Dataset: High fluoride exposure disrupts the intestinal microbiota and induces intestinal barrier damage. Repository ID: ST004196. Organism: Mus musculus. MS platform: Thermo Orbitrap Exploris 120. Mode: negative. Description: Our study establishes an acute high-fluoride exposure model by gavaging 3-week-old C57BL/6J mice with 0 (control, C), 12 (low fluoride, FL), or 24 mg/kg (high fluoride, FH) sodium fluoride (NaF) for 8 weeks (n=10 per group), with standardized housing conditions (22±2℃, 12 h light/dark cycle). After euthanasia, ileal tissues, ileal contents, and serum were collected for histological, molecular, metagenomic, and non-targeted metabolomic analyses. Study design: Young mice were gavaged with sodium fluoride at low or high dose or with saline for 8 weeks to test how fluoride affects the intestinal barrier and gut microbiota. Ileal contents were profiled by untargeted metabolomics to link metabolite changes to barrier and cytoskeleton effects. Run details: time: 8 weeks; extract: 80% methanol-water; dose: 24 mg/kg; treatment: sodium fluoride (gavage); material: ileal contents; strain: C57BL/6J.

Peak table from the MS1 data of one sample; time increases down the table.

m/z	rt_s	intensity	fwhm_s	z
235.0719	191	6.1e5	2	1
395.1549	192	2.3e6	2	1
232.0823	192	1.2e6	2	-
703.3284	192	5.1e5	2	1
506.1873	192	1.6e6	2	1
739.4349	192	1.6e6	2	1
403.1600	192	1.2e6	2	1
372.2131	192	1.1e6	2	1
229.1554	193	4.2e6	2	1
479.1685	193	1.4e6	2	1
335.1343	193	1.4e6	3	1
158.0820	193	1.3e6	2	1
284.1247	193	5.3e5	4	-
431.1552	193	1.0e6	3	1
344.1819	193	1.0e6	2	1
293.0999	193	5.7e5	2	-
243.1458	193	5.6e5	2	-
525.1607	193	5.9e5	2	1
560.2105	193	1.0e6	2	1
563.1611	193	5.8e5	2	1
655.3048	194	3.1e6	2	1
463.1489	194	1.5e6	2	1
258.9914	194	1.1e6	4	1
387.0924	194	9.4e5	2	1
165.0225	194	7.4e5	4	-
381.1151	194	2.5e6	2	1
299.0767	194	1.4e6	2	1
427.0812	194	1.1e6	3	1
389.1458	194	8.1e5	3	1
882.8938	194	6.8e5	2	2
395.1549	195	2.4e6	2	1
87.0086	195	1.7e6	1	-
241.1077	195	1.3e6	2	1
227.1034	195	9.0e5	2	-
328.1872	195	6.8e5	3	1
328.1508	195	5.1e5	2	-
360.1768	195	2.9e6	2	1
317.1250	195	1.5e6	2	1
313.0559	195	1.3e6	5	1
188.0350	195	9.2e5	3	1
